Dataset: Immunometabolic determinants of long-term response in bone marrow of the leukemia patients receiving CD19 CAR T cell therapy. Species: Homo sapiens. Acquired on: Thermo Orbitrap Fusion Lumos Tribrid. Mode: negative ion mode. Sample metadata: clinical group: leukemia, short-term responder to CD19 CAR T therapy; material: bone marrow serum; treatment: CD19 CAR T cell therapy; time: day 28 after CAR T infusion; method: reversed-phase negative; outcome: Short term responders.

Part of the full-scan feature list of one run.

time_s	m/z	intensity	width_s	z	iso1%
109	153.869	3.9e5	7	-	-
109	200.983	3.5e5	4	-	-
109	279.891	3.4e5	5	-	-
109	415.957	3.2e5	3	-	-
109	155.866	2.6e5	6	-	-
109	220.945	2.4e5	6	-	-
109	406.963	1.9e5	4	-	-
109	446.955	1.8e5	5	-	-
109	227.981	1.8e5	7	-	-
109	265.967	1.1e6	7	1	7
109	119.032	4.3e5	3	-	-
109	432.968	3.2e5	19	-	-
109	261.053	2.3e5	3	-	-
110	117.019	1.2e6	3	1	14
110	204.997	2.2e5	7	-	-
111	314.067	4.6e5	5	1	13
112	284.025	1.1e6	4	1	9
112	173.009	8.3e5	5	1	6
112	117.929	5.4e5	65	-	-
112	129.019	3.6e5	5	-	-
112	412.061	3.0e5	3	-	-
112	326.972	2.1e5	4	-	-
112	357.969	1.9e5	4	-	-
112	369.939	1.8e5	4	-	-
112	275.010	1.8e5	3	-	-
113	289.982	7.5e5	4	1	9
113	194.928	3.2e5	14	-	-
113	276.017	1.8e5	4	-	-
113	216.909	6.2e5	18	-	-
113	196.885	4.4e5	24	-	-
113	154.919	2.9e5	17	-	-
114	164.948	4.1e5	22	-	-
115	160.842	8.0e5	41	-	-
115	162.839	7.6e5	46	-	-
115	259.816	5.3e5	10	-	-
115	164.836	2.3e5	46	-	-
115	186.930	2.1e5	32	-	-
115	213.889	1.9e5	10	-	-
116	205.840	1.2e6	8	-	-
116	207.837	1.2e6	8	-	-
116	241.883	7.6e5	13	-	-
116	219.846	6.4e5	10	-	-
116	215.869	6.1e5	9	-	-
116	217.866	4.4e5	8	-	-
116	125.873	4.4e5	10	-	-
116	221.843	4.2e5	10	-	-
116	209.834	3.7e5	8	-	-
116	127.870	2.9e5	11	-	-
116	265.851	2.1e5	10	-	-
116	179.841	2.0e5	10	-	-
116	193.816	1.9e5	7	-	-
117	204.893	1.1e6	13	-	-
117	157.863	3.7e5	59	-	-
117	272.880	2.7e5	10	-	-
117	159.860	2.2e5	65	-	-
120	130.051	1.0e6	5	1	6
120	260.023	1.1e6	6	1	10
120	238.058	2.5e5	5	-	-
121	227.905	9.1e5	4	-	-
121	229.902	5.8e5	4	-	-
121	171.028	3.2e5	4	-	-
121	224.079	1.2e6	5	1	9
121	247.963	5.3e5	4	-	-
121	210.973	4.0e5	4	-	-
121	185.963	3.4e5	4	-	-
121	237.934	3.0e5	4	-	-
123	326.972	2.5e5	6	-	-
124	289.982	1.1e6	5	1	9
124	412.061	5.9e5	4	1	15
124	357.969	2.9e5	5	1	18
124	406.105	2.0e5	3	1	20
124	263.044	1.9e5	4	-	-
124	216.034	7.7e5	4	1	9
124	276.017	4.1e5	5	1	8
124	258.026	3.5e5	5	-	-
124	130.087	3.4e5	4	-	-
124	273.997	3.3e5	5	1	13
124	282.030	3.0e5	5	-	-
124	369.115	2.9e5	3	1	20
124	283.029	2.4e5	5	-	-
124	334.008	2.3e5	5	1	18
124	360.099	2.3e5	3	-	-
124	275.010	2.3e5	5	-	-
125	256.031	3.9e5	5	-	-
125	238.020	3.2e5	5	-	-
125	162.894	2.3e5	225	-	-
125	123.946	1.9e5	14	-	-
125	232.029	3.4e5	4	-	-
127	100.934	2.3e5	46	-	-
127	115.921	3.8e5	21	-	-
129	257.819	8.2e5	29	-	-
129	217.866	4.5e5	28	-	-
129	259.816	2.7e5	29	-	-
129	195.811	1.2e6	16	1	2
129	255.822	8.2e5	28	-	-
130	205.840	1.0e6	27	-	-
130	207.837	1.0e6	27	-	-
130	225.897	5.7e5	30	-	-
130	209.834	3.3e5	26	-	-
130	265.851	2.4e5	28	-	-
130	135.902	2.2e5	113	-	-
130	215.868	6.6e5	28	-	-
130	221.843	3.5e5	29	-	-
131	219.846	5.4e5	29	-	-
132	115.921	3.3e5	24	-	-
132	144.924	2.0e5	44	-	-
132	227.894	1.8e5	30	-	-
133	222.992	2.2e5	5	-	-
133	161.046	2.7e5	77	-	-
135	237.934	1.8e5	4	-	-
136	227.905	6.2e5	4	-	-
136	210.973	4.6e5	4	-	-
136	247.963	4.5e5	4	-	-
136	229.902	4.1e5	4	-	-
136	171.028	2.9e5	4	-	-
136	185.963	1.9e5	4	-	-
141	207.931	7.6e5	124	-	-
142	188.002	5.7e5	4	1	6
143	352.854	1.9e5	29	-	-
146	188.908	6.1e5	121	-	-
147	190.905	2.5e5	121	-	-
149	229.874	2.4e5	29	-	-
152	144.067	2.5e5	5	-	-
152	219.078	4.1e5	5	1	14
153	217.083	2.9e5	5	1	8
156	247.963	5.2e5	5	-	-
156	284.973	5.1e5	5	1	7
156	185.963	3.9e5	6	-	-
156	171.028	1.1e6	6	1	5
156	103.040	7.0e5	5	1	4
156	229.069	5.9e5	4	1	10
156	271.999	5.8e5	4	1	11
156	297.010	5.8e5	4	1	11
156	259.999	4.8e5	4	-	-
156	227.905	4.4e5	6	-	-
156	232.998	3.7e5	6	-	-
156	160.999	3.3e5	5	-	-
156	229.902	2.7e5	6	-	-
156	258.974	2.5e5	6	-	-
156	202.965	2.2e5	5	-	-
156	288.950	2.0e5	6	-	-
156	271.010	1.8e5	4	-	-
160	180.053	2.0e5	5	-	-
165	215.869	5.5e5	84	-	-
172	205.840	7.1e5	66	-	-
172	207.837	6.9e5	67	-	-
172	239.903	4.3e5	122	-	-
172	217.866	3.6e5	85	-	-
172	209.834	2.3e5	65	-	-
172	315.864	3.6e5	121	1	11
174	157.042	2.0e5	5	-	-
176	173.037	7.9e5	5	1	7
176	129.011	4.0e5	5	-	-
184	201.088	5.4e5	5	1	7
184	183.078	2.0e5	5	-	-
190	218.049	1.9e5	6	-	-
198	257.078	1.9e5	5	-	-
212	146.939	4.0e5	124	-	-
215	416.179	1.8e5	6	1	20
218	361.016	2.4e5	6	1	18
227	334.912	2.5e5	90	-	-
231	365.136	2.9e5	7	1	26
233	190.929	4.6e5	124	-	-
240	268.978	2.6e5	10	-	-
240	183.028	1.9e5	10	-	-
241	115.040	1.3e6	12	1	6
241	170.833	1.8e5	130	-	-
249	117.056	2.5e5	9	-	-
249	164.072	9.6e5	7	-	-
249	233.063	5.4e5	7	-	-
249	293.014	5.2e5	8	1	10
249	292.011	3.5e5	8	-	-
249	317.017	3.2e5	8	-	-
249	387.001	2.9e5	11	-	-
249	294.030	2.3e5	10	-	-
249	385.998	2.0e5	10	-	-
250	438.087	8.0e5	6	-	-
250	439.090	7.0e5	6	1	20
250	430.077	4.2e5	6	-	-
250	291.018	3.8e5	8	1	14
250	295.033	3.5e5	8	1	10
250	290.015	2.7e5	8	-	-
250	272.004	2.5e5	9	-	-
250	316.015	2.2e5	9	-	-
250	431.082	2.2e5	6	1	40
250	310.001	2.1e5	10	-	-
250	308.985	2.1e5	10	-	-
250	273.008	3.7e5	8	-	-
250	429.072	3.5e5	6	-	-
250	121.044	3.2e5	67	-	-
250	367.993	2.3e5	10	-	-
250	475.077	2.0e5	5	-	-
250	506.075	1.9e5	6	-	-
251	311.006	3.4e5	10	-	-
251	437.084	2.6e5	6	-	-
251	232.059	4.2e5	7	-	-
251	368.995	3.6e5	9	1	15
258	142.947	4.8e5	139	-	-
271	220.924	1.8e5	92	-	-
275	114.952	8.9e5	163	-	-
275	116.947	2.2e5	220	-	-
280	144.942	2.9e5	220	-	-
281	171.941	2.5e5	254	1	9
292	195.811	3.5e5	70	-	-
293	315.864	3.6e5	92	-	-
294	205.840	4.7e5	70	-	-
294	207.837	4.5e5	70	-	-
294	278.874	3.9e5	73	-	-
294	352.875	2.5e5	90	-	-
295	215.869	3.8e5	71	-	-
295	217.866	2.4e5	71	-	-
297	266.924	2.1e5	92	-	-
297	154.947	3.5e5	132	-	-
299	199.936	6.2e5	249	-	-
304	202.913	4.7e5	93	-	-
305	125.873	1.8e5	71	-	-
307	196.941	1.0e6	132	-	-
307	248.919	7.6e5	92	-	-
311	114.952	8.9e5	54	-	-
311	200.933	7.4e5	132	-	-
311	188.908	6.1e5	92	-	-
311	293.115	2.1e5	3	1	17
311	328.895	2.3e5	92	-	-
312	355.072	3.5e5	3	1	14
313	451.148	6.3e5	3	1	21
314	197.940	9.5e5	256	-	-
314	142.947	5.4e5	118	-	-
315	190.905	2.4e5	92	-	-
315	196.957	1.8e5	91	-	-
317	611.138	1.9e5	2	-	-
318	309.110	4.9e5	3	1	13
320	218.067	2.0e5	3	-	-
321	256.955	3.7e5	73	-	-
321	284.089	3.6e5	2	-	-
321	229.874	2.0e5	73	-	-
322	160.842	5.5e5	90	-	-
322	162.839	5.4e5	90	-	-
322	197.808	3.8e5	13	-	-
322	347.932	2.6e5	3	-	-
322	345.935	2.4e5	3	-	-
322	199.805	2.0e5	64	-	-
324	428.078	1.1e6	3	1	18
325	343.068	2.1e5	3	-	-
325	288.146	2.1e5	2	-	-
326	117.056	3.3e5	4	-	-
326	224.990	1.8e5	3	-	-
326	102.057	1.2e6	3	1	4
326	203.077	1.2e6	3	1	11
326	310.007	8.8e5	3	1	12
326	140.073	8.1e5	3	1	10
326	427.137	7.7e5	2	1	18
326	300.991	7.2e5	3	-	-
326	449.072	6.6e5	2	1	22
326	405.155	5.7e5	2	-	-
326	292.044	4.7e5	3	1	9
326	331.989	4.4e5	3	1	14
326	489.065	3.9e5	2	1	23
326	286.026	3.8e5	3	-	-
326	301.999	3.3e5	3	-	-
326	449.119	3.2e5	3	1	20
326	458.067	3.2e5	2	-	-
326	326.940	2.5e5	3	-	-
326	284.007	2.4e5	3	-	-
326	255.993	2.1e5	3	-	-
326	316.068	2.0e5	2	-	-
326	299.978	2.0e5	3	-	-
326	362.917	1.9e5	2	-	-
326	359.990	1.8e5	3	-	-
329	279.099	5.4e5	2	1	13
329	194.046	7.1e5	3	1	7
330	193.036	2.1e5	3	-	-
331	225.088	3.0e5	3	-	-
332	217.866	2.1e5	17	-	-
332	361.125	6.8e5	2	-	-
332	255.822	3.9e5	89	-	-
332	257.819	3.8e5	89	-	-
332	207.837	3.2e5	16	-	-
332	170.833	2.0e5	91	-	-
333	218.103	9.2e5	2	1	9
333	219.846	3.2e5	18	-	-
334	382.101	6.4e5	3	1	14
334	215.869	3.3e5	18	-	-
334	205.840	3.2e5	16	-	-
334	221.843	2.2e5	18	-	-
334	341.073	1.8e5	2	-	-
334	310.116	2.6e5	2	-	-
336	334.912	2.9e5	92	-	-
336	406.082	2.2e5	3	-	-
337	157.042	6.9e5	3	-	-
341	317.079	7.8e5	3	1	12
341	117.056	6.9e5	2	-	-
343	186.077	1.0e6	2	1	9
343	224.988	6.6e5	3	-	-
343	185.043	5.9e5	3	1	7
343	247.014	2.0e5	3	-	-
343	261.978	1.9e5	3	-	-
344	298.989	2.5e5	3	-	-
346	673.190	1.1e6	2	-	-
346	261.041	7.7e5	3	1	14
346	145.051	7.1e5	3	1	7
346	481.660	7.0e5	2	2	37
346	116.051	6.7e5	3	-	-
346	331.022	5.7e5	3	1	15
346	501.633	5.6e5	2	2	47
346	333.041	5.2e5	3	1	17
346	583.093	5.2e5	2	1	35
346	348.005	4.8e5	3	-	-
346	349.013	4.8e5	3	1	14
346	425.009	4.6e5	3	1	19
346	329.026	4.2e5	3	1	22
346	355.025	4.2e5	3	-	-
346	194.046	4.1e5	3	-	-
346	497.142	4.0e5	2	-	-
346	231.087	3.9e5	4	1	13
346	356.025	3.9e5	3	-	-
346	142.066	3.6e5	3	-	-
346	491.125	3.6e5	2	-	-
346	552.095	3.5e5	2	-	-
346	339.057	3.5e5	4	1	13
346	225.064	3.5e5	3	1	15
346	506.089	3.4e5	2	-	-
346	489.107	3.3e5	2	-	-
346	407.003	3.3e5	3	1	20
346	507.096	2.9e5	2	-	-
346	964.326	2.7e5	2	1	54
346	487.113	2.3e5	2	-	-
346	514.110	2.3e5	2	-	-
346	394.010	2.3e5	3	-	-
346	513.110	2.2e5	2	-	-
346	469.100	2.0e5	2	-	-
346	131.035	1.9e5	79	-	-
346	317.063	1.8e5	3	1	22
346	121.044	3.6e5	83	-	-
347	152.117	6.2e5	4	1	6
347	176.039	3.6e5	3	-	-
349	257.819	3.4e5	5	-	-
349	219.846	3.3e5	5	-	-
349	221.843	2.2e5	5	-	-
349	217.866	2.0e5	6	-	-
350	215.869	2.9e5	5	-	-
350	205.840	2.6e5	5	-	-
350	207.837	2.3e5	5	-	-
350	279.099	5.8e5	3	1	15
350	261.088	3.8e5	3	-	-
350	324.073	2.8e5	2	-	-
350	301.081	2.1e5	3	-	-
350	170.833	1.8e5	5	-	-
351	331.061	3.8e5	2	-	-
352	528.135	1.9e5	3	-	-
353	249.038	4.2e5	2	-	-
353	135.045	3.1e5	2	-	-
353	163.040	2.9e5	2	-	-
353	316.049	2.3e5	3	-	-
353	288.984	2.3e5	3	-	-
353	324.057	1.0e6	3	1	13
353	315.041	6.1e5	3	-	-
353	392.045	3.0e5	3	1	20
353	170.119	2.5e5	3	-	-
354	254.065	6.2e5	2	-	-
354	294.010	4.6e5	2	-	-
354	332.172	3.0e5	5	1	16
354	331.000	2.1e5	2	-	-
355	355.072	9.9e5	3	1	14
355	259.130	2.8e5	3	-	-
356	370.078	1.9e5	2	-	-
356	157.051	5.3e5	3	-	-
357	578.160	6.4e5	2	1	25
357	411.127	3.3e5	3	-	-
357	156.067	1.9e5	3	-	-
359	255.822	1.3e6	2	-	-
359	257.819	1.3e6	3	-	-
359	206.973	1.1e6	36	1	5
359	197.808	9.6e5	3	-	-
359	180.973	8.3e5	28	-	-
359	219.846	8.2e5	3	-	-
359	162.839	8.2e5	3	-	-
359	160.842	7.9e5	3	-	-
359	195.811	7.5e5	3	-	-
359	205.840	7.2e5	3	-	-
359	178.978	6.9e5	19	-	-
359	207.837	6.8e5	3	-	-
359	225.897	6.7e5	26	-	-
359	256.955	6.6e5	4	-	-
359	215.869	6.0e5	4	-	-
359	239.903	5.7e5	195	-	-
359	221.843	5.3e5	3	-	-
359	259.816	4.3e5	2	-	-
359	199.805	4.2e5	3	-	-
359	217.866	3.6e5	4	-	-
359	229.874	3.5e5	27	-	-
359	265.851	3.1e5	3	-	-
359	125.873	3.0e5	3	-	-
359	230.956	2.8e5	12	-	-
359	164.836	2.6e5	3	-	-
359	154.974	2.3e5	28	-	-
359	209.834	2.3e5	3	-	-
359	267.848	2.2e5	3	-	-
359	135.902	2.1e5	5	-	-
359	227.894	2.1e5	7	-	-
359	132.868	1.8e5	23	-	-
